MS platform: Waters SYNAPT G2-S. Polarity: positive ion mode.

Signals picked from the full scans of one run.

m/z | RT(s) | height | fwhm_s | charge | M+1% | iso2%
515.536 | 11 | 8.0e2 | 29 | - | - | -
486.505 | 20 | 8.3e2 | 11 | - | - | -
710.205 | 22 | 7.6e2 | 19 | - | - | -
832.247 | 22 | 4.5e2 | 5 | - | - | -
111.092 | 26 | 4.3e2 | 14 | - | - | -
459.474 | 27 | 5.4e2 | 20 | 1 | 16 | -
354.286 | 29 | 5.3e2 | 5 | - | - | -
306.306 | 29 | 4.3e2 | 5 | - | - | -
208.170 | 31 | 7.8e2 | 23 | - | - | -
799.244 | 33 | 6.3e2 | 6 | - | - | -
759.220 | 34 | 2.3e3 | 5 | - | - | -
760.220 | 34 | 2.2e3 | 5 | 1 | 30 | -
832.238 | 34 | 1.5e3 | 6 | 1 | 78 | 52
685.201 | 34 | 1.4e3 | 6 | 1 | 68 | 30
247.027 | 34 | 1.3e3 | 6 | - | - | -
179.034 | 34 | 1.2e3 | 5 | - | - | -
149.023 | 34 | 1.2e3 | 5 | - | - | -
299.161 | 34 | 8.5e2 | 7 | - | - | -
289.143 | 35 | 1.4e3 | 6 | - | - | -
224.165 | 35 | 1.4e3 | 4 | - | - | -
243.065 | 35 | 1.3e3 | 6 | - | - | -
289.179 | 35 | 1.0e3 | 5 | - | - | -
610.182 | 35 | 7.8e2 | 15 | 1 | 49 | -
250.180 | 37 | 2.5e3 | 3 | - | - | -
273.111 | 37 | 1.8e3 | 3 | - | - | -
200.106 | 37 | 1.1e3 | 4 | - | - | -
158.096 | 37 | 6.6e2 | 4 | - | - | -
152.062 | 38 | 2.3e3 | 4 | - | - | -
181.065 | 38 | 2.2e3 | 3 | - | - | -
409.021 | 38 | 2.1e3 | 6 | - | - | -
137.133 | 38 | 1.3e3 | 5 | - | - | -
139.112 | 38 | 1.2e3 | 5 | - | - | -
192.081 | 38 | 1.2e3 | 7 | - | - | -
197.060 | 38 | 9.8e2 | 7 | - | - | -
206.154 | 38 | 9.1e2 | 4 | - | - | -
315.049 | 38 | 8.5e2 | 4 | - | - | -
212.107 | 38 | 8.0e2 | 8 | - | - | -
137.023 | 38 | 7.7e2 | 6 | - | - | -
172.111 | 38 | 7.2e2 | 4 | - | - | -
180.138 | 38 | 6.3e2 | 4 | - | - | -
161.082 | 38 | 5.3e2 | 5 | - | - | -
251.163 | 39 | 2.6e3 | 4 | - | - | -
126.055 | 39 | 2.3e3 | 3 | - | - | -
204.102 | 39 | 1.8e3 | 4 | - | - | -
333.169 | 39 | 1.2e3 | 4 | - | - | -
226.180 | 39 | 8.5e2 | 5 | - | - | -
147.067 | 39 | 8.4e2 | 4 | - | - | -
337.236 | 39 | 8.1e2 | 7 | - | - | -
103.054 | 39 | 7.0e2 | 6 | - | - | -
169.049 | 39 | 5.8e2 | 7 | - | - | -
112.076 | 40 | 2.2e3 | 10 | - | - | -
367.010 | 40 | 2.2e3 | 5 | - | - | -
163.039 | 40 | 2.1e3 | 5 | - | - | -
158.060 | 40 | 1.8e3 | 5 | - | - | -
265.143 | 40 | 1.5e3 | 4 | - | - | -
365.194 | 40 | 1.2e3 | 6 | - | - | -
264.159 | 40 | 9.6e2 | 8 | - | - | -
181.049 | 40 | 8.0e2 | 6 | - | - | -
305.174 | 40 | 7.9e2 | 5 | - | - | -
163.148 | 40 | 5.7e2 | 7 | - | - | -
205.086 | 40 | 5.5e2 | 7 | - | - | -
117.057 | 41 | 1.2e3 | 4 | - | - | -
213.111 | 41 | 1.2e3 | 4 | - | - | -
319.189 | 41 | 5.0e2 | 6 | - | - | -
219.103 | 41 | 4.7e2 | 5 | - | - | -
214.143 | 42 | 2.3e3 | 8 | - | - | -
347.184 | 42 | 1.7e3 | 7 | - | - | -
381.027 | 42 | 1.7e3 | 5 | - | - | -
305.303 | 43 | 1.5e3 | 3 | - | - | -
175.086 | 43 | 1.2e3 | 33 | - | - | -
303.231 | 43 | 1.1e3 | 4 | - | - | -
279.231 | 43 | 1.1e3 | 4 | - | - | -
234.123 | 44 | 2.3e3 | 5 | - | - | -
127.087 | 44 | 2.2e3 | 14 | - | - | -
165.102 | 44 | 1.9e3 | 8 | - | - | -
199.146 | 44 | 1.7e3 | 7 | - | - | -
179.118 | 44 | 1.4e3 | 12 | - | - | -
132.081 | 45 | 2.6e3 | 7 | - | - | -
247.133 | 45 | 2.6e3 | 5 | - | - | -
123.117 | 45 | 2.6e3 | 6 | - | - | -
114.066 | 45 | 2.6e3 | 8 | - | - | -
248.128 | 45 | 2.5e3 | 5 | - | - | -
149.071 | 45 | 2.5e3 | 6 | - | - | -
187.147 | 45 | 2.4e3 | 4 | - | - | -
292.155 | 45 | 2.4e3 | 4 | - | - | -
175.111 | 45 | 2.4e3 | 5 | - | - | -
193.122 | 45 | 2.3e3 | 5 | - | - | -
161.096 | 45 | 2.3e3 | 5 | - | - | -
219.174 | 45 | 2.3e3 | 6 | - | - | -
236.128 | 45 | 2.3e3 | 5 | - | - | -
206.118 | 45 | 2.2e3 | 7 | - | - | -
205.158 | 45 | 2.2e3 | 5 | - | - | -
261.148 | 45 | 2.2e3 | 6 | - | - | -
195.113 | 45 | 2.2e3 | 9 | - | - | -
189.163 | 45 | 2.2e3 | 3 | - | - | -
206.081 | 45 | 2.2e3 | 7 | - | - | -
162.091 | 45 | 2.2e3 | 6 | - | - | -
217.158 | 45 | 2.2e3 | 5 | - | - | -
225.124 | 45 | 2.1e3 | 16 | - | - | -
161.132 | 45 | 2.1e3 | 6 | - | - | -
189.091 | 45 | 2.1e3 | 8 | - | - | -
219.112 | 45 | 2.1e3 | 5 | - | - | -
164.107 | 45 | 2.1e3 | 12 | - | - | -
177.091 | 45 | 2.1e3 | 4 | - | - | -
115.054 | 45 | 2.0e3 | 6 | - | - | -
317.175 | 45 | 2.0e3 | 4 | - | - | -
247.169 | 45 | 2.0e3 | 5 | - | - | -
194.118 | 45 | 1.9e3 | 9 | - | - | -
129.070 | 45 | 1.9e3 | 6 | - | - | -
147.080 | 45 | 1.9e3 | 5 | - | - | -
222.149 | 45 | 1.9e3 | 8 | - | - | -
329.175 | 45 | 1.9e3 | 6 | - | - | -
194.081 | 45 | 1.9e3 | 12 | - | - | -
123.080 | 45 | 1.9e3 | 7 | - | - | -
245.117 | 45 | 1.9e3 | 9 | - | - | -
195.149 | 45 | 1.9e3 | 6 | - | - | -
178.122 | 45 | 1.9e3 | 7 | - | - | -
136.076 | 45 | 1.9e3 | 7 | - | - | -
277.104 | 45 | 1.9e3 | 6 | - | - | -
143.085 | 45 | 1.9e3 | 4 | - | - | -
192.138 | 45 | 1.8e3 | 9 | - | - | -
141.069 | 45 | 1.8e3 | 9 | - | - | -
227.105 | 45 | 1.8e3 | 8 | - | - | -
280.118 | 45 | 1.8e3 | 7 | - | - | -
149.132 | 45 | 1.8e3 | 19 | - | - | -
138.092 | 45 | 1.7e3 | 8 | - | - | -
229.157 | 45 | 1.7e3 | 8 | - | - | -
109.065 | 45 | 1.7e3 | 7 | - | - | -
185.131 | 45 | 1.7e3 | 6 | - | - | -
193.097 | 45 | 1.7e3 | 15 | - | - | -
192.065 | 45 | 1.6e3 | 5 | - | - | -
222.112 | 45 | 1.6e3 | 8 | - | - | -
223.169 | 45 | 1.6e3 | 8 | - | - | -
125.096 | 45 | 1.6e3 | 7 | - | - | -
187.112 | 45 | 1.6e3 | 5 | - | - | -
128.062 | 45 | 1.6e3 | 5 | - | - | -
395.205 | 45 | 1.5e3 | 6 | - | - | -
213.161 | 45 | 1.5e3 | 9 | - | - | -
263.127 | 45 | 1.5e3 | 5 | - | - | -
253.142 | 45 | 1.5e3 | 12 | - | - | -
173.096 | 45 | 1.5e3 | 7 | - | - | -
117.070 | 45 | 1.4e3 | 10 | - | - | -
262.142 | 45 | 1.4e3 | 7 | - | - | -
201.127 | 45 | 1.4e3 | 6 | - | - | -
220.097 | 45 | 1.3e3 | 7 | - | - | -
205.097 | 45 | 1.3e3 | 7 | - | - | -
217.097 | 45 | 1.3e3 | 9 | - | - | -
123.092 | 45 | 1.3e3 | 7 | - | - | -
167.118 | 45 | 1.3e3 | 10 | - | - | -
293.137 | 45 | 1.3e3 | 8 | - | - | -
138.056 | 45 | 1.2e3 | 10 | - | - | -
211.132 | 45 | 1.2e3 | 6 | - | - | -
259.132 | 45 | 1.1e3 | 6 | - | - | -
159.080 | 45 | 1.1e3 | 4 | - | - | -
241.143 | 46 | 2.6e3 | 3 | - | - | -
254.175 | 46 | 2.6e3 | 4 | - | - | -
207.138 | 46 | 2.6e3 | 9 | - | - | -
200.128 | 46 | 2.5e3 | 4 | - | - | -
193.086 | 46 | 2.3e3 | 10 | - | - | -
294.170 | 46 | 2.3e3 | 5 | - | - | -
238.106 | 46 | 2.3e3 | 9 | - | - | -
207.101 | 46 | 2.1e3 | 7 | - | - | -
224.092 | 46 | 2.1e3 | 12 | - | - | -
280.153 | 46 | 2.0e3 | 9 | - | - | -
210.112 | 46 | 2.0e3 | 10 | - | - | -
276.125 | 46 | 1.9e3 | 9 | - | - | -
120.081 | 46 | 1.8e3 | 8 | - | - | -
279.158 | 46 | 1.8e3 | 8 | - | - | -
204.102 | 46 | 1.7e3 | 7 | - | - | -
171.116 | 46 | 1.7e3 | 8 | - | - | -
267.171 | 46 | 1.6e3 | 7 | - | - | -
194.154 | 46 | 1.6e3 | 8 | - | - | -
254.139 | 46 | 1.6e3 | 9 | - | - | -
220.134 | 46 | 1.4e3 | 12 | - | - | -
262.108 | 46 | 1.4e3 | 10 | - | - | -
264.163 | 46 | 1.3e3 | 10 | - | - | -
208.133 | 46 | 1.3e3 | 16 | - | - | -
229.122 | 46 | 1.3e3 | 14 | - | - | -
167.070 | 46 | 1.3e3 | 17 | - | - | -
153.127 | 46 | 1.3e3 | 20 | - | - | -
195.138 | 46 | 1.3e3 | 16 | - | - | -
126.091 | 46 | 1.3e3 | 10 | - | - | -
232.098 | 46 | 1.2e3 | 8 | - | - | -
277.142 | 46 | 1.2e3 | 10 | - | - | -
308.187 | 46 | 8.1e2 | 9 | - | - | -
179.070 | 46 | 8.1e2 | 15 | - | - | -
218.082 | 46 | 7.7e2 | 15 | - | - | -
221.116 | 46 | 7.6e2 | 16 | - | - | -
321.131 | 47 | 2.4e3 | 5 | - | - | -
198.112 | 47 | 2.0e3 | 11 | - | - | -
344.242 | 47 | 1.9e3 | 5 | - | - | -
275.138 | 47 | 1.8e3 | 6 | - | - | -
262.118 | 47 | 1.6e3 | 10 | - | - | -
247.092 | 47 | 1.5e3 | 5 | - | - | -
212.127 | 47 | 1.4e3 | 13 | - | - | -
308.131 | 47 | 1.4e3 | 6 | - | - | -
147.044 | 47 | 1.4e3 | 8 | - | - | -
240.122 | 47 | 1.1e3 | 12 | - | - | -
221.128 | 47 | 1.1e3 | 15 | - | - | -
214.107 | 47 | 9.1e2 | 41 | - | - | -
291.121 | 47 | 7.8e2 | 12 | - | - | -
345.187 | 48 | 1.8e3 | 4 | - | - | -
194.103 | 48 | 1.8e3 | 5 | - | - | -
461.106 | 48 | 1.8e3 | 5 | - | - | -
223.107 | 48 | 1.8e3 | 26 | - | - | -
251.089 | 48 | 1.7e3 | 11 | - | - | -
243.138 | 48 | 1.4e3 | 12 | - | - | -
251.126 | 48 | 1.4e3 | 12 | - | - | -
191.081 | 48 | 1.4e3 | 9 | - | - | -
100.076 | 48 | 1.4e3 | 7 | - | - | -
315.228 | 48 | 1.3e3 | 10 | - | - | -
210.149 | 48 | 1.2e3 | 5 | - | - | -
287.092 | 48 | 1.2e3 | 5 | - | - | -
150.102 | 48 | 1.1e3 | 8 | - | - | -
180.066 | 48 | 1.1e3 | 12 | - | - | -
109.076 | 48 | 1.1e3 | 14 | - | - | -
264.122 | 49 | 2.6e3 | 9 | - | - | -
142.068 | 49 | 2.2e3 | 10 | - | - | -
141.087 | 49 | 1.8e3 | 8 | - | - | -
254.102 | 49 | 1.7e3 | 10 | - | - | -
342.227 | 49 | 1.6e3 | 7 | - | - | -
153.102 | 49 | 1.3e3 | 27 | - | - | -
263.137 | 49 | 1.2e3 | 7 | - | - | -
146.096 | 49 | 1.2e3 | 22 | - | - | -
212.164 | 49 | 1.1e3 | 10 | - | - | -
128.071 | 49 | 1.0e3 | 11 | - | - | -
182.117 | 49 | 8.4e2 | 28 | - | - | -
286.164 | 49 | 6.3e2 | 11 | - | - | -
224.128 | 51 | 2.4e3 | 14 | - | - | -
167.106 | 51 | 2.3e3 | 12 | - | - | -
200.107 | 51 | 2.2e3 | 22 | - | - | -
249.134 | 51 | 1.1e3 | 26 | - | - | -
299.055 | 51 | 9.1e2 | 10 | - | - | -
295.153 | 51 | 7.2e2 | 8 | - | - | -
253.163 | 52 | 1.7e3 | 18 | - | - | -
271.096 | 52 | 1.6e3 | 9 | - | - | -
186.112 | 52 | 1.3e3 | 11 | - | - | -
286.111 | 52 | 8.3e2 | 20 | - | - | -
246.043 | 52 | 8.0e2 | 9 | - | - | -
287.197 | 52 | 7.6e2 | 16 | - | - | -
302.196 | 52 | 7.5e2 | 9 | - | - | -
244.098 | 52 | 6.7e2 | 15 | - | - | -
236.135 | 52 | 5.5e2 | 13 | - | - | -
127.050 | 53 | 1.8e3 | 22 | - | - | -
186.149 | 53 | 5.9e2 | 16 | - | - | -
244.028 | 54 | 1.3e3 | 12 | - | - | -
148.112 | 54 | 7.9e2 | 9 | - | - | -
449.101 | 55 | 1.3e3 | 31 | - | - | -
135.055 | 55 | 8.6e2 | 18 | - | - | -
277.118 | 55 | 6.4e2 | 26 | - | - | -
119.068 | 55 | 4.9e2 | 11 | - | - | -
118.050 | 55 | 4.7e2 | 9 | - | - | -
139.087 | 56 | 1.5e3 | 31 | - | - | -
248.126 | 56 | 7.4e2 | 7 | - | - | -
458.471 | 56 | 5.5e2 | 14 | - | - | -
301.105 | 56 | 4.6e2 | 12 | - | - | -
114.091 | 57 | 1.9e3 | 15 | - | - | -
172.076 | 57 | 7.4e2 | 19 | - | - | -
156.066 | 58 | 1.5e3 | 16 | - | - | -
192.102 | 59 | 1.9e3 | 44 | - | - | -
181.109 | 59 | 1.4e3 | 20 | - | - | -
684.199 | 59 | 7.1e2 | 7 | 1 | 70 | -
233.128 | 59 | 6.8e2 | 14 | - | - | -
212.059 | 59 | 6.6e2 | 9 | - | - | -
514.533 | 59 | 5.6e2 | 14 | - | - | -
758.217 | 59 | 5.2e2 | 9 | - | - | -
185.093 | 60 | 1.6e3 | 27 | - | - | -
255.133 | 60 | 1.5e3 | 29 | - | - | -
209.092 | 60 | 1.0e3 | 22 | - | - | -
139.039 | 60 | 6.3e2 | 21 | - | - | -
143.033 | 60 | 6.2e2 | 14 | - | - | -
167.126 | 60 | 5.9e2 | 15 | - | - | -
201.125 | 60 | 5.5e2 | 16 | - | - | -
317.122 | 60 | 4.9e2 | 10 | - | - | -
334.337 | 60 | 4.4e2 | 7 | - | - | -
246.113 | 60 | 4.3e2 | 15 | - | - | -
151.123 | 61 | 2.0e3 | 16 | - | - | -
200.164 | 61 | 1.3e3 | 21 | - | - | -
284.331 | 61 | 1.1e3 | 17 | - | - | -
213.069 | 61 | 6.6e2 | 24 | - | - | -
121.076 | 61 | 5.8e2 | 19 | - | - | -
133.076 | 61 | 5.0e2 | 13 | - | - | -
243.065 | 62 | 8.0e2 | 14 | - | - | -
163.086 | 63 | 2.1e3 | 20 | - | - | -
141.102 | 63 | 1.2e3 | 13 | - | - | -
191.082 | 63 | 6.5e2 | 7 | - | - | -
125.047 | 64 | 1.6e3 | 12 | - | - | -
175.047 | 64 | 1.3e3 | 6 | - | - | -
142.097 | 64 | 1.3e3 | 20 | - | - | -
396.086 | 64 | 1.2e3 | 6 | 1 | 43 | -
113.071 | 64 | 9.8e2 | 19 | - | - | -
155.118 | 64 | 8.4e2 | 16 | - | - | -
284.149 | 64 | 6.9e2 | 37 | - | - | -
380.169 | 64 | 6.3e2 | 25 | - | - | -
164.118 | 64 | 5.9e2 | 8 | - | - | -
241.094 | 64 | 5.4e2 | 14 | - | - | -
169.118 | 64 | 5.4e2 | 5 | - | - | -
292.120 | 64 | 4.8e2 | 7 | - | - | -
234.123 | 64 | 4.7e2 | 12 | - | - | -
112.087 | 65 | 2.5e3 | 14 | - | - | -
136.087 | 65 | 2.0e3 | 26 | - | - | -
146.071 | 65 | 1.5e3 | 15 | - | - | -
369.115 | 65 | 1.1e3 | 5 | - | - | -
357.150 | 65 | 1.1e3 | 14 | - | - | -
365.112 | 65 | 1.0e3 | 23 | - | - | -
265.079 | 65 | 8.2e2 | 8 | - | - | -
306.131 | 65 | 7.8e2 | 21 | - | - | -
293.153 | 65 | 6.9e2 | 27 | - | - | -
172.040 | 65 | 6.5e2 | 9 | - | - | -
172.110 | 65 | 5.9e2 | 6 | - | - | -
128.082 | 65 | 5.9e2 | 32 | - | - | -
379.167 | 65 | 5.5e2 | 15 | - | - | -
351.137 | 65 | 5.2e2 | 5 | - | - | -
195.149 | 65 | 4.9e2 | 7 | - | - | -
327.141 | 67 | 1.5e3 | 8 | - | - | -
267.137 | 67 | 1.5e3 | 8 | - | - | -
349.137 | 67 | 1.3e3 | 13 | - | - | -
335.100 | 67 | 9.4e2 | 21 | - | - | -
343.114 | 67 | 9.1e2 | 6 | - | - | -
243.134 | 67 | 8.7e2 | 38 | - | - | -
486.117 | 67 | 8.2e2 | 5 | - | - | -
283.074 | 67 | 6.9e2 | 37 | - | - | -
164.082 | 67 | 6.6e2 | 9 | - | - | -
263.140 | 67 | 6.0e2 | 8 | - | - | -
413.213 | 67 | 5.9e2 | 9 | - | - | -
281.102 | 67 | 5.2e2 | 9 | - | - | -
116.070 | 67 | 5.1e2 | 14 | - | - | -
168.086 | 67 | 5.0e2 | 13 | - | - | -
260.185 | 67 | 4.8e2 | 8 | - | - | -
253.119 | 68 | 1.9e3 | 22 | - | - | -
282.119 | 68 | 1.6e3 | 17 | - | - | -
242.102 | 68 | 1.5e3 | 23 | - | - | -
339.104 | 68 | 1.3e3 | 6 | - | - | -
197.092 | 68 | 1.3e3 | 15 | - | - | -
345.167 | 68 | 1.0e3 | 12 | - | - | -
251.092 | 68 | 1.0e3 | 12 | - | - | -
327.177 | 68 | 9.4e2 | 12 | - | - | -
253.061 | 68 | 9.3e2 | 9 | - | - | -
268.094 | 68 | 7.3e2 | 14 | - | - | -
345.187 | 68 | 7.0e2 | 12 | - | - | -
248.113 | 68 | 6.4e2 | 23 | - | - | -
106.065 | 68 | 5.8e2 | 22 | - | - | -
371.146 | 68 | 5.3e2 | 9 | - | - | -
373.241 | 68 | 5.2e2 | 23 | - | - | -
513.188 | 68 | 4.5e2 | 7 | - | - | -
310.162 | 69 | 2.4e3 | 21 | - | - | -
308.146 | 69 | 2.3e3 | 21 | - | - | -
351.104 | 69 | 2.0e3 | 9 | - | - | -
317.038 | 69 | 1.8e3 | 8 | - | - | -
180.087 | 69 | 1.6e3 | 20 | - | - | -
179.081 | 69 | 1.3e3 | 22 | - | - | -
212.091 | 69 | 1.3e3 | 29 | - | - | -
355.171 | 69 | 1.1e3 | 9 | - | - | -
371.073 | 69 | 1.1e3 | 19 | - | - | -
403.136 | 69 | 9.5e2 | 8 | - | - | -
272.112 | 69 | 8.5e2 | 21 | - | - | -
290.137 | 69 | 8.4e2 | 17 | - | - | -
331.126 | 69 | 8.3e2 | 17 | - | - | -
275.125 | 69 | 6.9e2 | 13 | - | - | -
473.083 | 69 | 6.7e2 | 13 | - | - | -
457.109 | 69 | 6.3e2 | 7 | - | - | -
412.198 | 69 | 6.2e2 | 9 | - | - | -
206.117 | 69 | 5.5e2 | 16 | - | - | -
230.103 | 69 | 5.5e2 | 23 | - | - | -
269.152 | 69 | 5.4e2 | 13 | - | - | -
389.155 | 69 | 5.1e2 | 8 | - | - | -
329.192 | 70 | 2.4e3 | 12 | 1 | 21 | -
228.063 | 70 | 2.1e3 | 22 | - | - | -
303.133 | 70 | 2.0e3 | 24 | - | - | -
308.126 | 70 | 1.5e3 | 13 | - | - | -
195.076 | 70 | 1.4e3 | 21 | - | - | -
411.197 | 70 | 1.2e3 | 17 | - | - | -
226.107 | 70 | 1.1e3 | 29 | - | - | -
259.096 | 70 | 9.7e2 | 34 | - | - | -
224.066 | 70 | 8.7e2 | 23 | - | - | -
367.078 | 70 | 8.4e2 | 8 | - | - | -
126.066 | 70 | 7.7e2 | 24 | - | - | -
313.132 | 70 | 7.7e2 | 25 | - | - | -
654.175 | 70 | 7.1e2 | 17 | - | - | -
253.163 | 70 | 6.6e2 | 7 | - | - | -
380.093 | 70 | 6.3e2 | 18 | - | - | -
373.127 | 70 | 5.1e2 | 10 | - | - | -
256.117 | 70 | 4.8e2 | 15 | - | - | -
251.149 | 71 | 2.3e3 | 13 | - | - | -
198.076 | 71 | 1.0e3 | 18 | - | - | -
280.093 | 71 | 9.7e2 | 17 | - | - | -
230.079 | 71 | 9.6e2 | 27 | - | - | -
211.105 | 71 | 7.2e2 | 5 | - | - | -
472.100 | 71 | 6.6e2 | 14 | - | - | -
123.077 | 71 | 5.6e2 | 7 | - | - | -
221.091 | 71 | 5.3e2 | 20 | - | - | -
110.035 | 71 | 4.9e2 | 18 | - | - | -
399.161 | 71 | 4.5e2 | 6 | - | - | -
280.151 | 72 | 1.1e3 | 15 | - | - | -
285.134 | 72 | 1.1e3 | 8 | - | - | -
294.110 | 72 | 9.7e2 | 20 | - | - | -
156.083 | 72 | 8.5e2 | 12 | - | - | -
373.183 | 72 | 8.2e2 | 19 | - | - | -
269.090 | 72 | 7.0e2 | 12 | - | - | -
231.112 | 72 | 5.5e2 | 12 | - | - | -
